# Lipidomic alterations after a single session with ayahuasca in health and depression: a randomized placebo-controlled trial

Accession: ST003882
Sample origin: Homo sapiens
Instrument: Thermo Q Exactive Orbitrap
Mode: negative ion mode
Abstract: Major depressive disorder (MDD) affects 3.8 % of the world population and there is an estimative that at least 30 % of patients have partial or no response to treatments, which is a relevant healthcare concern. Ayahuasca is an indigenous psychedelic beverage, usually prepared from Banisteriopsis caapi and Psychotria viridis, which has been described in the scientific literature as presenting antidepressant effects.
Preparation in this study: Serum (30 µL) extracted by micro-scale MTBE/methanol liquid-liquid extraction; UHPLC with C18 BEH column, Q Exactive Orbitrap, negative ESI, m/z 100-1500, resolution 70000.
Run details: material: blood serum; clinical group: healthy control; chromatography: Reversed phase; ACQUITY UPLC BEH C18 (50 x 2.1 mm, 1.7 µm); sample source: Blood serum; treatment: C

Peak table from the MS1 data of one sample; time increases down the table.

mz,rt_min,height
817.201,1.52,1.2e5
499.171,1.54,1.9e5
146.960,1.54,1.6e5
987.091,1.54,1.0e5
469.140,1.55,4.4e5
431.183,1.55,1.8e5
471.136,1.55,1.7e5
470.279,1.55,7.8e4
225.186,1.57,1.5e5
290.169,1.57,7.6e4
147.013,1.58,8.3e4
212.835,1.60,8.2e4
127.076,1.62,8.3e4
125.900,1.63,1.1e5
467.312,1.65,1.8e5
251.148,1.66,8.3e4
172.966,1.69,1.1e5
146.960,1.70,1.5e5
537.346,1.70,1.1e5
753.188,1.70,9.7e4
365.889,1.71,1.1e5
231.087,1.71,7.9e4
294.943,1.73,9.2e4
331.176,1.73,8.1e4
382.915,1.73,7.8e4
289.909,1.74,1.3e5
817.201,1.75,1.0e5
113.024,1.76,7.6e4
456.843,1.80,8.7e4
360.879,1.80,8.6e4
295.920,1.81,1.5e5
534.820,1.81,1.2e5
172.950,1.81,1.1e5
442.866,1.81,9.8e4
334.896,1.83,2.2e5
366.886,1.83,2.1e5
130.992,1.83,1.0e5
336.894,1.83,9.8e4
194.906,1.83,8.9e4
431.835,1.83,8.5e4
290.906,1.83,7.9e4
141.011,1.85,3.5e5
424.856,1.85,1.1e5
412.874,1.85,8.6e4
146.920,1.87,8.8e4
434.886,1.87,7.9e4
881.213,1.89,8.4e4
415.234,1.89,7.8e4
358.946,1.90,4.1e5
197.963,1.90,2.8e5
418.967,1.90,2.3e5
478.934,1.90,2.3e5
181.009,1.90,1.6e5
301.217,1.90,1.0e5
172.951,1.90,9.6e4
381.009,1.91,4.1e5
143.991,1.91,3.1e5
291.008,1.91,2.6e5
230.028,1.91,1.8e5
469.029,1.91,1.8e5
496.890,1.91,1.7e5
373.010,1.91,1.5e5
440.949,1.91,1.5e5
500.916,1.91,1.5e5
403.000,1.91,1.4e5
125.900,1.91,1.3e5
371.170,1.91,7.7e4
144.028,1.92,2.6e5
282.948,1.92,1.7e5
463.012,1.92,1.1e5
345.015,1.92,9.0e4
416.884,1.92,7.8e4
209.004,1.93,2.5e5
147.963,1.93,2.0e5
263.013,1.93,1.2e5
327.000,1.93,9.3e4
398.927,1.93,9.0e4
116.080,1.93,8.1e4
616.823,1.95,7.7e4
231.175,1.96,1.5e5
218.963,1.97,1.3e5
139.007,1.98,9.4e4
146.918,1.98,8.4e4
146.974,1.98,8.2e4
247.170,2.03,1.8e5
172.952,2.03,7.6e4
123.056,2.06,8.6e4
382.915,2.07,7.9e4
337.236,2.10,7.8e4
334.938,2.11,8.4e4
253.144,2.11,7.8e4
141.063,2.13,1.5e5
144.028,2.13,1.4e5
183.005,2.13,9.4e4
412.824,2.13,8.3e4
309.205,2.14,2.2e5
140.974,2.14,1.2e5
323.189,2.14,1.2e5
516.809,2.14,7.9e4
293.945,2.18,1.2e5
141.027,2.19,8.0e4
229.108,2.21,7.9e4
146.960,2.22,1.4e5
314.873,2.22,1.1e5
194.906,2.22,1.1e5
371.170,2.26,8.0e4
300.912,2.27,1.2e5
392.851,2.27,8.1e4
146.960,2.29,1.6e5
139.023,2.29,8.0e4
145.087,2.30,9.1e4
509.812,2.30,7.7e4
141.063,2.32,1.3e5
136.936,2.34,9.7e4
125.900,2.37,9.1e4
654.808,2.39,1.1e5
470.828,2.39,1.0e5
333.228,2.39,7.6e4
307.122,2.42,1.4e5
271.228,2.42,8.8e4
435.861,2.43,1.7e5
452.294,2.43,8.2e4
141.011,2.44,3.5e5
172.950,2.44,1.2e5
431.835,2.44,8.8e4
141.026,2.44,8.6e4
339.290,2.45,7.8e4
117.019,2.46,8.4e4
255.124,2.51,1.0e5
118.041,2.51,9.1e4
401.218,2.51,7.9e4
350.850,2.53,8.4e4
251.148,2.53,7.8e4
172.966,2.54,1.1e5
412.824,2.54,8.8e4
417.322,2.55,9.9e4
157.050,2.55,9.0e4
310.956,2.55,7.6e4
512.838,2.56,1.6e5
141.011,2.58,3.4e5
291.197,2.60,8.8e4
141.011,2.67,3.4e5
352.857,2.69,1.0e5
171.066,2.69,8.3e4
140.972,2.70,1.6e5
172.964,2.71,8.6e4
172.106,2.71,8.4e4
416.884,2.71,8.2e4
141.063,2.71,8.1e4
375.166,2.71,8.0e4
311.902,2.72,4.9e5
294.888,2.72,3.1e5
213.113,2.72,8.6e4
345.155,2.74,8.1e4
131.035,2.74,8.0e4
205.160,2.76,5.0e5
431.301,2.77,1.2e5
290.883,2.77,9.4e4
448.846,2.80,1.6e5
141.092,2.80,1.0e5
294.943,2.80,9.6e4
550.769,2.80,8.9e4
111.020,2.80,8.8e4
147.013,2.80,8.2e4
146.960,2.81,1.6e5
141.061,2.81,1.6e5
140.974,2.82,9.5e4
275.971,2.83,9.2e4
361.236,2.90,3.6e5
371.868,2.90,2.8e5
494.828,2.90,1.2e5
351.221,2.90,8.7e4
375.221,2.91,4.1e5
125.900,2.91,1.2e5
165.019,2.91,8.6e4
434.861,2.95,4.8e5
431.835,2.95,1.1e5
118.041,2.95,8.1e4
508.813,2.96,1.8e5
129.019,2.96,1.1e5
436.858,2.96,1.1e5
141.011,2.99,3.2e5
572.805,2.99,1.5e5
312.899,3.01,3.7e5
432.833,3.02,8.7e4
372.865,3.03,2.2e5
172.950,3.03,1.1e5
367.886,3.03,9.1e4
452.873,3.04,8.8e4
327.181,3.04,8.8e4
524.278,3.06,1.1e5
146.960,3.07,1.5e5
537.347,3.07,8.7e4
283.192,3.08,8.1e4
430.835,3.09,2.6e5
329.249,3.11,1.1e5
168.030,3.12,9.6e4
187.134,3.13,9.2e4
337.143,3.15,2.8e5
347.171,3.15,2.8e5
274.880,3.15,9.6e4
471.883,3.15,8.8e4
357.974,3.15,8.5e4
146.974,3.15,8.0e4
543.284,3.17,1.1e5
410.162,3.17,8.3e4
146.918,3.17,7.6e4
382.941,3.18,1.0e5
348.275,3.19,3.3e5
433.955,3.19,2.1e5
547.863,3.19,1.2e5
125.900,3.20,1.2e5
172.966,3.20,8.7e4
299.150,3.20,7.7e4
141.011,3.22,2.7e5
216.988,3.22,1.4e5
373.897,3.23,3.6e5
467.312,3.23,2.8e5
452.294,3.23,8.4e4
401.218,3.23,8.0e4
426.853,3.23,7.9e4
334.897,3.24,3.5e5
500.278,3.24,1.4e5
490.873,3.24,1.2e5
136.936,3.24,8.5e4
396.146,3.24,8.3e4
357.192,3.25,8.6e4
225.113,3.27,8.4e4
412.895,3.28,2.2e5
442.979,3.28,2.0e5
327.181,3.28,8.5e4
450.881,3.28,8.4e4
217.020,3.29,9.9e4
216.915,3.30,1.6e5
146.960,3.30,1.6e5
125.900,3.30,1.3e5
568.948,3.30,1.2e5
358.951,3.30,8.7e4
216.994,3.32,4.2e5
188.972,3.32,1.1e5
452.873,3.32,8.0e4
267.233,3.33,1.6e5
223.798,3.33,8.0e4
147.970,3.33,7.6e4
428.915,3.34,1.7e5
387.202,3.34,8.2e4
219.999,3.35,1.1e5
360.977,3.36,3.7e5
216.919,3.36,2.0e5
287.911,3.38,3.9e5
146.960,3.38,1.4e5
142.012,3.38,1.1e5
492.962,3.38,9.4e4
318.037,3.38,9.4e4
257.103,3.38,9.0e4
290.906,3.39,1.4e5
364.928,3.39,1.3e5
229.044,3.39,8.3e4
550.840,3.39,8.2e4
614.984,3.40,2.4e5
478.983,3.40,7.8e4
376.997,3.40,7.6e4
457.998,3.41,1.4e5
116.080,3.41,7.8e4
360.017,3.42,4.6e5
174.992,3.42,3.6e5
224.993,3.42,1.7e5
392.892,3.42,1.3e5
343.037,3.44,4.1e5
400.998,3.44,3.2e5
216.916,3.44,2.2e5
314.980,3.44,2.1e5
216.989,3.44,2.0e5
203.991,3.44,1.9e5
157.035,3.44,1.6e5
315.916,3.44,1.2e5
188.010,3.44,1.1e5
472.917,3.44,9.4e4
286.951,3.44,9.2e4
149.061,3.44,8.4e4
301.002,3.44,8.0e4
213.114,3.44,7.8e4
256.946,3.45,4.6e5
255.949,3.45,4.0e5
314.916,3.45,3.1e5
451.875,3.45,1.8e5
301.011,3.45,1.2e5
599.006,3.45,1.2e5
159.015,3.45,1.1e5
501.026,3.45,1.0e5
416.974,3.45,8.7e4
427.002,3.45,8.2e4
194.940,3.45,8.0e4
552.970,3.45,7.7e4
394.981,3.46,4.5e5
330.893,3.46,2.6e5
176.981,3.46,2.1e5
222.976,3.46,1.8e5
345.034,3.46,1.2e5
284.030,3.47,4.1e5
476.984,3.47,3.0e5
344.999,3.47,2.8e5
408.869,3.47,1.8e5
189.007,3.47,1.7e5
378.985,3.47,1.7e5
344.039,3.47,1.4e5
476.278,3.47,1.2e5
353.929,3.47,1.2e5
216.986,3.47,1.2e5
406.936,3.47,1.2e5
523.020,3.47,9.8e4
188.005,3.47,9.3e4
212.928,3.47,8.0e4
401.999,3.47,7.7e4
379.004,3.48,3.4e5
268.901,3.48,3.1e5
517.004,3.48,2.3e5
217.017,3.48,2.2e5
442.020,3.48,1.4e5
140.972,3.48,1.3e5
253.144,3.48,9.6e4
217.014,3.50,5.0e5
204.026,3.50,3.3e5
361.011,3.50,3.2e5
295.920,3.50,2.8e5
289.909,3.50,2.2e5
216.919,3.50,2.1e5
309.032,3.50,1.2e5
114.936,3.50,1.0e5
279.039,3.50,9.9e4
443.015,3.50,9.7e4
194.982,3.50,9.3e4
243.160,3.50,7.8e4
217.012,3.51,3.9e5
424.856,3.51,1.4e5
418.954,3.51,9.6e4
220.011,3.51,9.4e4
261.134,3.51,7.9e4
412.937,3.51,7.7e4
441.018,3.52,4.3e5
318.995,3.52,4.0e5
532.981,3.52,2.9e5
390.914,3.52,2.6e5
264.946,3.52,2.2e5
550.840,3.52,1.1e5
161.045,3.52,1.1e5
468.837,3.52,1.0e5
470.885,3.52,1.0e5
131.061,3.52,9.5e4
127.076,3.52,9.3e4
320.993,3.52,8.6e4
572.805,3.52,7.7e4
375.995,3.53,3.8e5
285.026,3.53,3.5e5
269.013,3.53,2.4e5
336.952,3.53,1.9e5
361.259,3.53,1.5e5
414.873,3.53,1.1e5
194.928,3.53,1.1e5
165.041,3.53,9.6e4
316.912,3.53,9.5e4
414.928,3.53,7.9e4
330.947,3.55,1.9e5
380.005,3.55,1.6e5
248.080,3.55,1.2e5
358.951,3.55,9.4e4
313.165,3.55,9.0e4
271.926,3.55,8.6e4
272.923,3.55,7.8e4
240.945,3.55,7.8e4
203.983,3.56,2.3e5
217.088,3.56,2.1e5
125.900,3.56,1.6e5
510.918,3.56,8.8e4
494.940,3.56,8.1e4
183.005,3.56,8.0e4
365.031,3.57,2.5e5
236.953,3.57,1.6e5
412.874,3.57,1.6e5
412.950,3.57,1.4e5
146.960,3.57,1.2e5
217.020,3.57,1.0e5
332.884,3.57,9.9e4
376.944,3.57,7.7e4
469.885,3.58,3.4e5
305.249,3.58,1.9e5
477.986,3.58,1.3e5
339.290,3.58,7.8e4
216.919,3.62,1.9e5
221.999,3.62,1.3e5
331.140,3.62,8.5e4
122.033,3.62,7.7e4
276.931,3.63,1.4e5
194.940,3.63,7.8e4
357.192,3.63,7.6e4
201.036,3.64,1.2e5
303.181,3.64,1.0e5
118.041,3.64,1.0e5
452.874,3.64,9.1e4
221.067,3.64,8.7e4
